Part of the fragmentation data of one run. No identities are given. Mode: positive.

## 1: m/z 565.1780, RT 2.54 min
ProductMz	relative abundance
379.0808	236
409.0922	653
427.1031	999
428.1054	257
481.1133	324
499.1239	295
511.1249	698
512.1280	210
529.1351	488
547.1443	288

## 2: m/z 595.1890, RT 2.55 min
ProductMz	relative abundance
299.0548	91
329.0671	406
353.0651	243
383.0768	309
395.0780	126
413.0851	212
431.0977	547
432.0992	157
449.1082	999
450.1110	273

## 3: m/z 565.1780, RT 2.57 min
ProductMz	relative abundance
397.0914	545
409.0925	815
427.1024	999
445.1120	549
469.1132	561
481.1141	616
499.1230	594
511.1244	977
529.1341	958
547.1439	890

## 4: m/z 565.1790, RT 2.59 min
ProductMz	relative abundance
379.0803	523
409.0915	768
427.1009	816
445.1124	534
469.1117	669
481.1129	550
499.1241	571
511.1237	956
529.1325	999
547.1456	857

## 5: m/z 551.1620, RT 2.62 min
ProductMz	relative abundance
413.0871	315
425.0861	425
443.0968	336
467.0972	310
485.1086	622
497.1072	999
498.1109	303
515.1185	941
516.1221	290
533.1293	534

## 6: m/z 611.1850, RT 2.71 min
ProductMz	relative abundance
175.1075	348
250.1069	229
262.1065	136
287.0570	125
287.0915	246
303.0533	999
304.0527	125
319.0469	122
414.1583	101
481.0949	165

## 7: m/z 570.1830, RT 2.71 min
ProductMz	relative abundance
205.0497	90
238.1069	30
250.1077	999
251.1105	177
262.1076	517
263.1100	79
400.1389	168
401.1428	49

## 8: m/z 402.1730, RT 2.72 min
ProductMz	relative abundance
177.0547	48
205.0503	195
250.1075	999
251.1108	153
262.1077	150
274.1074	53
311.0922	59
339.0862	42
384.1444	174
385.1469	44

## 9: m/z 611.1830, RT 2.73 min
ProductMz	relative abundance
153.0187	87
163.0383	79
175.1076	340
287.0556	210
287.0912	723
288.0901	149
303.0512	999
304.0516	187
579.1698	247
580.1754	130

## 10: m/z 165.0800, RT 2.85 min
ProductMz	relative abundance
84.9601	280
120.0810	315
121.0802	140
124.9569	999
125.9595	249
126.9539	169
140.0622	192
141.0695	161
147.0445	224
152.0120	167

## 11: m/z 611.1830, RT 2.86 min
ProductMz	relative abundance
257.0803	61
262.1081	257
285.0753	188
286.0841	121
287.0846	59
303.0509	999
304.0526	158
400.1438	171
448.1271	79
464.1277	91

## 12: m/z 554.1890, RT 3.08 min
ProductMz	relative abundance
205.0493	99
250.1077	999
251.1104	151
262.1078	131
384.1433	110
385.1473	35

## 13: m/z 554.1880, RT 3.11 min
ProductMz	relative abundance
205.0496	100
250.1080	999
251.1105	145
262.1080	140
384.1444	113
385.1459	34

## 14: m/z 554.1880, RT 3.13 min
ProductMz	relative abundance
205.0497	106
250.1081	999
251.1099	145
262.1079	137
384.1436	107
385.1485	33

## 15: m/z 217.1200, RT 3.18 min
ProductMz	relative abundance
83.0491	99
101.0613	76
111.0451	489
136.9319	52
155.0710	999
156.0740	94
173.0815	596
177.0919	595
189.0912	71
199.0959	62

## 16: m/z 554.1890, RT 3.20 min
ProductMz	relative abundance
123.0458	35
217.0502	49
250.1074	135
262.1078	999
263.1105	160
339.0872	108
384.1440	257
385.1480	55

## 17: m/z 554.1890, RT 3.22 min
ProductMz	relative abundance
123.0441	42
217.0490	56
250.1080	211
251.1115	47
262.1081	999
263.1111	139
339.0880	120
384.1451	236
385.1463	45

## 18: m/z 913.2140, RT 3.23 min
ProductMz	relative abundance
123.0448	261
285.0760	654
289.0703	503
301.0711	999
423.1091	289
439.1029	413
455.0978	299
471.0930	401
593.1277	208
609.1250	222

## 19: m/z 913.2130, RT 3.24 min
ProductMz	relative abundance
123.0446	316
285.0760	636
289.0709	539
301.0702	999
423.1069	272
439.1025	399
455.0982	294
471.0937	469
593.1241	205
609.1249	243

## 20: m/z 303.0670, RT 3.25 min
ProductMz	relative abundance
139.0393	286
151.0409	84
153.0168	290
153.0251	117
153.0565	84
163.0403	242
193.0476	110
221.9842	106
285.0756	999
286.0798	254

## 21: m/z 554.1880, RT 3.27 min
ProductMz	relative abundance
205.0503	99
250.1085	999
251.1113	161
262.1079	156
384.1440	134

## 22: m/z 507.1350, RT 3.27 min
ProductMz	relative abundance
331.0818	999
332.0850	193

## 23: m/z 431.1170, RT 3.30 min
ProductMz	relative abundance
271.0601	243
273.0760	180
299.0552	196
329.0667	390
367.0823	182
369.0607	999
370.0642	233
395.0768	92
413.0874	733
414.0910	184

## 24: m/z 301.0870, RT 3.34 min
ProductMz	relative abundance
123.0443	121
137.0241	420
139.0392	207
163.0394	274
167.0353	96
193.0500	171
261.0762	999
261.1095	304
262.0801	158
286.0477	78

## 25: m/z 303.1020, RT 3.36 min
ProductMz	relative abundance
123.0443	113
137.0237	397
139.0396	230
163.0394	266
167.0342	65
193.0499	141
261.0766	999
261.1149	102
262.0793	166
262.1138	32

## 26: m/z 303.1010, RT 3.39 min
ProductMz	relative abundance
123.0452	154
137.0234	495
139.0396	337
151.0404	103
163.0397	304
167.0353	56
193.0489	200
261.0752	999
261.1136	145
262.0786	172

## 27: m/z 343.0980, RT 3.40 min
ProductMz	relative abundance
123.0447	67
165.0546	70
175.0197	72
191.0339	999
192.0362	87
203.0347	58
221.0466	79
227.0577	66
233.0439	52
262.0564	43

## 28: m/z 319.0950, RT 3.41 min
ProductMz	relative abundance
123.0427	148
146.0964	120
147.0448	200
165.0539	170
167.0343	735
175.0188	173
192.1016	999
193.1038	174
262.0525	177
279.0531	178

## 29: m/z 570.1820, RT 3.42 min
ProductMz	relative abundance
205.0500	114
250.1075	999
251.1111	145
257.0810	36
262.1075	566
263.1103	93
355.0812	31
400.1385	173
401.1427	45

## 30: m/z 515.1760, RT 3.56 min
ProductMz	relative abundance
109.0283	31
177.0554	999
178.0581	117
303.0870	246
304.0903	45

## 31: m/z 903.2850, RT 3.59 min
ProductMz	relative abundance
129.0546	135
147.0453	693
148.0484	96
291.0876	179
303.0495	193
309.0965	999
310.1004	199
449.1079	489
450.1089	120
455.1543	148

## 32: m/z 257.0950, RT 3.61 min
ProductMz	relative abundance
136.9331	246
137.0245	999
147.0444	631
159.0810	633
187.0751	483
197.0593	361
211.0754	175
215.0707	799
239.0691	199
243.0647	180

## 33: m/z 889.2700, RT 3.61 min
ProductMz	relative abundance
129.0555	83
147.0448	740
148.0482	79
279.0870	92
291.0869	111
303.0503	577
304.0533	97
309.0975	999
310.1002	184
441.1392	103

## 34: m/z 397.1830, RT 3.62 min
ProductMz	relative abundance
137.0611	683
213.0911	135
243.1052	280
273.1111	999
274.1131	194
349.1494	138
351.1231	403
354.1445	494
379.1494	168
379.1672	150

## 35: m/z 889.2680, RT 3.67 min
ProductMz	relative abundance
85.0288	109
129.0549	128
147.0447	944
148.0477	238
287.0557	125
291.0844	201
309.0961	999
310.1002	581
433.1136	281
434.1153	307

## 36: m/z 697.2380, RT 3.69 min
ProductMz	relative abundance
97.0288	298
147.0442	393
159.0810	75
167.0344	337
215.0702	196
257.0822	261
261.0762	999
262.0735	64
262.0860	73
279.0864	239

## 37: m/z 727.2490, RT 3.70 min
ProductMz	relative abundance
97.0289	245
167.0346	810
177.0553	815
178.0590	94
245.0804	205
257.0803	99
273.0756	104
291.0862	999
292.0898	189
309.0963	260

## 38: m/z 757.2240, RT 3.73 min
ProductMz	relative abundance
85.0283	106
129.0556	144
147.0447	996
147.0668	86
148.0480	91
291.0868	183
303.0493	653
304.0529	102
309.0973	999
310.1001	144

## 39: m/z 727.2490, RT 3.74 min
ProductMz	relative abundance
97.0282	187
167.0341	553
177.0545	999
178.0583	74
245.0822	131
257.0806	261
273.0771	85
291.0856	587
292.0907	130
309.0998	180

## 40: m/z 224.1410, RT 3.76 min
ProductMz	relative abundance
79.0551	66
91.0534	49
93.0701	299
97.9689	154
101.9504	88
121.0654	290
141.9597	74
165.0551	999
166.0571	91
206.1895	40

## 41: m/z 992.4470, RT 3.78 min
ProductMz	relative abundance
608.2341	154
687.2747	206
771.2988	241
788.3273	257
930.3829	131
947.3945	185
964.4178	165
974.4012	968
975.3979	999
976.3958	414

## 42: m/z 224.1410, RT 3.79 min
ProductMz	relative abundance
60.0804	65
79.0552	97
93.0702	357
97.9699	141
101.9506	50
119.0477	61
121.0654	277
141.9603	58
165.0554	999
166.0575	162

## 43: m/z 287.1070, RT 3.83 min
ProductMz	relative abundance
107.0495	217
121.0294	999
122.0325	83
139.0395	98
147.0447	109
151.0396	117
193.0503	430
245.0814	903
246.0845	162
269.0808	129

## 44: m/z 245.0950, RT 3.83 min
ProductMz	relative abundance
107.0500	999
121.0291	134
139.0446	158
147.0102	136
163.0187	123
163.0292	100
172.0278	99
181.0665	120
200.1070	160
245.0959	129

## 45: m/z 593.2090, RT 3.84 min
ProductMz	relative abundance
257.0807	178
285.0750	252
287.0558	89
343.0796	87
367.0823	144
411.1049	372
412.1080	83
429.1154	181
447.1277	999
448.1326	246

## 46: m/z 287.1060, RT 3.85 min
ProductMz	relative abundance
107.0496	180
121.0289	999
122.0335	108
139.0392	132
151.0399	610
167.0710	109
193.0505	368
245.0810	727
246.0845	139
269.0810	109

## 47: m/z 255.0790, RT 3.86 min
ProductMz	relative abundance
137.0237	999
147.0441	550
148.0477	117
163.0395	78
199.0763	314
211.0708	88
227.0717	179
239.0731	180
241.0861	176
242.0558	95

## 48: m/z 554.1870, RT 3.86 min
ProductMz	relative abundance
177.0564	31
205.0507	126
250.1076	999
251.1114	180
262.1075	164
384.1469	107
385.1477	32

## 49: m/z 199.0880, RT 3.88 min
ProductMz	relative abundance
96.9616	170
117.9351	129
119.0845	56
121.0442	124
143.0857	114
147.1187	52
171.0821	999
172.0848	88
181.0659	87
184.0534	146

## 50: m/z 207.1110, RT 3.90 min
ProductMz	relative abundance
81.0699	143
84.9599	583
96.9625	208
123.1170	208
124.1133	149
126.9537	139
128.9511	183
138.1297	124
149.0574	160
177.0896	999

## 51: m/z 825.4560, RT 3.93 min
ProductMz	relative abundance
455.3531	999
456.3560	338
457.3584	60
473.3639	56
649.3962	126
650.3988	61

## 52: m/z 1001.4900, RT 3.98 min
ProductMz	relative abundance
469.3319	571
470.3416	144
487.3450	410
613.3704	468
631.3878	999
632.3829	390
649.3940	560
650.3931	205
825.4297	190
826.4277	156

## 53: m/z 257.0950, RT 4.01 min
ProductMz	relative abundance
118.9189	57
136.9324	747
137.0240	999
138.0298	56
147.0448	414
177.9588	70
196.0148	65
211.0728	111
239.0690	246
240.0669	107

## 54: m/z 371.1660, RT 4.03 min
ProductMz	relative abundance
123.0438	225
175.0376	270
297.0763	823
298.0774	201
299.0795	180
315.0851	602
335.1292	203
353.0958	171
353.1388	999
354.1414	294

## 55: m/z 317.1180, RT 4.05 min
ProductMz	relative abundance
123.0439	149
137.0244	469
153.0555	475
163.0391	330
181.0508	70
183.0670	124
207.0649	101
275.0916	999
276.0954	195
300.2330	146

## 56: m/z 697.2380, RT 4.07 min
ProductMz	relative abundance
97.0288	143
137.0237	92
147.0447	442
167.0345	222
215.0701	167
257.0811	999
258.0844	170
261.0754	719
262.0792	109
279.0860	107

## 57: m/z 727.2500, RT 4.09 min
ProductMz	relative abundance
97.0288	110
167.0345	459
177.0555	674
245.0811	159
257.0816	999
258.0851	166
291.0868	630
292.0900	106
309.0966	131
419.1327	84

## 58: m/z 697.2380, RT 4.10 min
ProductMz	relative abundance
97.0288	191
147.0448	490
167.0345	201
215.0722	227
257.0807	999
258.0845	205
261.0766	791
262.0802	154
279.0859	109
419.1316	101

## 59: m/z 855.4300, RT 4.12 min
ProductMz	relative abundance
467.3154	116
468.3193	38
485.3268	999
486.3297	337
487.3328	56
503.3370	449
504.3399	144
661.3577	55

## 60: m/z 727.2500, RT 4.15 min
ProductMz	relative abundance
97.0293	153
167.0341	621
177.0553	999
178.0571	123
245.0782	187
257.0811	999
258.0849	160
291.0873	895
292.0910	209
309.0969	120

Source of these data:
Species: Camellia sinensis
Run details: material: green tea
Project: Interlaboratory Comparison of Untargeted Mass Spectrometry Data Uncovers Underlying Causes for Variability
